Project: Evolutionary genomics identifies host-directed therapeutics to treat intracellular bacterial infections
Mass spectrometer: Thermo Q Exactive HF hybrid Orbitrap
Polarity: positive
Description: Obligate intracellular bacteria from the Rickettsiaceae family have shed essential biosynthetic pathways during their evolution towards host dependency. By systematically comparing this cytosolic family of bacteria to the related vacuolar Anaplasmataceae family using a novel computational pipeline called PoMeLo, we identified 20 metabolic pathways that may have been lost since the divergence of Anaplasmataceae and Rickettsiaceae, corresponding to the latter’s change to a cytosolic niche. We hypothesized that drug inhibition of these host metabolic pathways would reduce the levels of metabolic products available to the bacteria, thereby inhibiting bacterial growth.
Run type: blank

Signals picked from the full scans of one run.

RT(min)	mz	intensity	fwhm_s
11.22	93.0738	6.6e5	35
11.22	84.0444	5.9e5	39
11.22	83.0604	3.7e5	63
11.22	310.2222	8.5e4	72
11.22	356.2794	7.5e4	24
11.22	196.1591	2.4e5	57
11.22	197.1675	1.2e5	23
11.22	188.1283	7.2e4	15
11.22	136.1121	6.9e4	34
11.22	192.9760	6.3e4	8
11.23	196.1552	1.0e5	6
11.23	231.1026	9.2e4	4
11.24	196.1206	7.2e4	5
11.24	326.9199	6.6e4	6
11.24	174.1277	7.0e4	60
11.24	335.1252	6.8e4	10
11.27	74.0600	7.7e5	2
11.27	214.0702	2.9e5	21
11.27	171.1380	7.2e4	31
11.27	146.9803	5.0e5	17
11.28	196.1177	1.0e5	6
11.28	178.0354	6.6e4	22
11.29	196.2200	9.9e4	37
11.29	214.0601	7.3e4	5
11.30	130.9664	6.4e4	6
11.31	74.0600	7.2e5	2
11.31	294.8628	7.3e4	17
11.31	105.0447	1.4e5	12
11.31	288.1958	7.4e4	6
11.32	235.1536	7.9e4	68
11.33	214.0301	2.8e5	6
11.33	233.1218	1.0e5	21
11.33	228.1049	8.0e4	22
11.34	176.9720	8.0e4	4
11.35	60.0446	4.4e5	198
11.36	214.0990	1.1e6	17
11.36	77.0391	5.7e5	26
11.38	217.0974	7.3e4	4
11.38	315.1493	6.3e4	22
11.39	197.1675	1.4e5	20
11.39	196.1188	9.9e4	6
11.39	156.1018	7.5e4	41
11.39	174.1276	7.1e4	11
11.40	132.1019	8.8e5	9
11.40	214.0582	1.1e5	6
11.40	196.1793	2.2e5	20
11.40	101.0597	1.5e5	84
11.40	234.1337	9.5e4	35
11.40	183.1017	7.5e4	7
11.42	114.0913	9.0e5	12
11.42	135.1016	5.0e5	83
11.42	136.0617	1.9e5	17
11.42	214.1412	8.9e4	6
11.42	536.1649	7.3e4	5
11.42	195.0880	6.8e4	10
11.42	178.1074	6.7e4	6
11.42	190.1227	6.5e4	7
11.42	169.0970	7.6e4	9
11.43	196.1834	1.2e5	7
11.43	214.1239	9.5e4	5
11.43	335.1249	6.5e4	13
11.45	74.0601	1.1e6	5
11.45	136.0617	2.0e5	27
11.45	233.1217	9.9e4	12
11.45	139.9632	1.8e5	40
11.45	217.0970	9.4e4	4
11.46	174.1125	7.4e4	70
11.47	113.9637	7.4e5	25
11.47	109.0761	2.6e5	27
11.47	130.9664	6.9e4	13
11.47	214.9727	1.5e5	3
11.47	213.2114	1.4e5	2
11.47	105.0699	8.5e4	26
11.47	155.1067	7.2e4	45
11.48	168.1230	1.4e5	26
11.48	124.0969	6.5e4	15
11.49	214.1156	1.2e5	9
11.49	228.1049	8.6e4	8
11.49	196.1204	8.4e4	7
11.49	127.0749	7.1e4	3
11.49	149.9529	6.6e4	4
11.49	217.0971	6.4e4	3
11.49	235.1688	6.3e4	11
11.49	196.1800	2.1e5	10
11.49	211.0612	6.3e4	5
11.50	114.0914	9.0e5	7
11.50	84.0444	6.5e5	15
11.50	294.8629	6.8e4	7
11.51	214.0329	3.0e5	11
11.51	196.1856	6.6e4	4
11.52	196.1786	2.2e5	18
11.52	182.9803	6.3e4	3
11.53	88.0771	8.6e4	3
11.53	223.0539	7.4e4	17
11.53	169.0970	6.4e4	4
11.54	196.2205	7.8e4	12
11.54	142.0038	2.1e5	9
11.55	114.0914	8.8e5	4
11.55	363.7895	8.2e4	20
11.56	214.1479	3.0e5	9
11.56	84.0444	7.1e5	5
11.56	231.1027	1.3e5	5
11.56	536.1651	7.0e4	13
11.57	77.0391	5.8e5	12
11.57	196.1558	9.9e4	3
11.57	185.1171	6.4e4	12
11.58	86.0964	5.6e5	16
11.58	196.1184	9.9e4	10
11.58	150.0266	9.5e4	13
11.58	214.0589	8.0e4	3
11.58	124.0870	6.8e4	15
11.59	132.1019	9.5e5	13
11.59	90.0550	5.7e5	32
11.59	98.9842	2.2e5	8
11.59	153.0910	6.8e4	17
11.60	133.0760	7.1e4	17
11.61	88.0771	7.7e4	5
11.61	231.1298	1.1e5	3
11.61	356.2792	6.4e4	20
11.62	214.0416	8.2e4	6
11.62	99.0441	7.5e4	20
11.62	217.0974	7.2e4	7
11.63	196.1542	9.4e4	4
11.63	74.0601	1.1e6	13
11.63	295.2115	6.7e4	6
11.64	102.0550	7.5e5	40
11.64	214.1449	3.1e5	7
11.64	214.0294	2.7e5	2
11.64	233.1210	8.8e4	3
11.64	228.1050	6.5e4	10
11.64	160.9645	6.3e4	6
11.65	232.1142	1.1e5	4
11.65	169.0858	6.6e4	10
11.65	236.9384	6.4e4	5
11.65	197.1675	6.8e4	2
11.66	124.0969	6.5e4	7
11.67	77.0391	5.7e5	19
11.67	98.0601	1.7e5	63
11.68	84.0808	2.7e5	50
11.68	296.2065	6.5e4	11
11.69	74.0601	1.1e6	3
11.70	214.1485	3.0e5	7
11.70	233.1216	9.8e4	13
11.70	169.0970	6.5e4	13
11.70	481.7248	6.4e4	3
11.71	169.0858	6.5e4	7
11.71	185.1171	6.4e4	9
11.71	181.0969	6.4e4	10
11.72	114.0914	9.7e5	8
11.72	142.0038	1.9e5	21
11.72	196.1549	1.0e5	5
11.73	251.1276	8.2e4	5
11.73	123.0916	6.3e4	10
11.74	214.1120	1.9e5	9
11.75	146.0600	7.5e4	41
11.75	136.1120	7.4e4	3
11.75	158.0029	7.4e4	15
11.75	536.1652	7.1e4	2
11.75	172.1332	6.9e4	10
11.77	116.0706	7.5e5	25
11.77	84.0444	6.4e5	19
11.77	129.1022	7.4e4	6
11.77	86.0964	5.6e5	12
11.77	212.1646	1.0e5	50
11.77	196.1852	9.1e4	7
11.77	197.1675	9.1e4	2
11.78	285.8934	7.0e4	12
11.79	214.1294	6.5e4	8
11.79	294.8628	8.3e4	11
11.80	318.8867	6.6e4	7
11.81	363.7896	6.4e4	14
11.81	158.0309	6.3e4	5
11.81	214.1087	3.5e5	5
11.81	223.0970	6.3e4	4
11.83	214.1187	8.4e4	15
11.83	95.0509	6.4e4	10
11.83	214.1460	3.0e5	6
11.83	163.0753	6.8e4	3
11.84	197.1673	1.4e5	6
11.84	294.2276	7.1e4	6
11.85	236.1489	6.8e4	10
11.86	231.1027	1.2e5	8
11.86	88.0772	6.5e4	4
11.86	206.0666	6.5e4	9
11.87	214.1801	7.0e4	10
11.88	110.0201	1.8e5	9
11.88	196.1549	1.0e5	10
11.88	153.0910	6.8e4	5
11.88	229.0726	6.3e4	3
11.89	214.0346	2.4e5	3
11.89	196.1611	2.2e5	11
11.89	214.0600	1.0e5	16
11.90	101.0791	1.5e5	19
11.90	214.0635	8.2e4	4
11.90	99.0441	7.7e4	4
11.94	239.1491	7.8e4	17
11.94	209.1535	6.3e4	5
11.95	95.0855	1.1e5	30
11.95	251.1279	7.4e4	6
11.97	214.1485	2.8e5	6
11.97	77.0390	5.1e5	3
11.99	214.0600	1.2e5	2
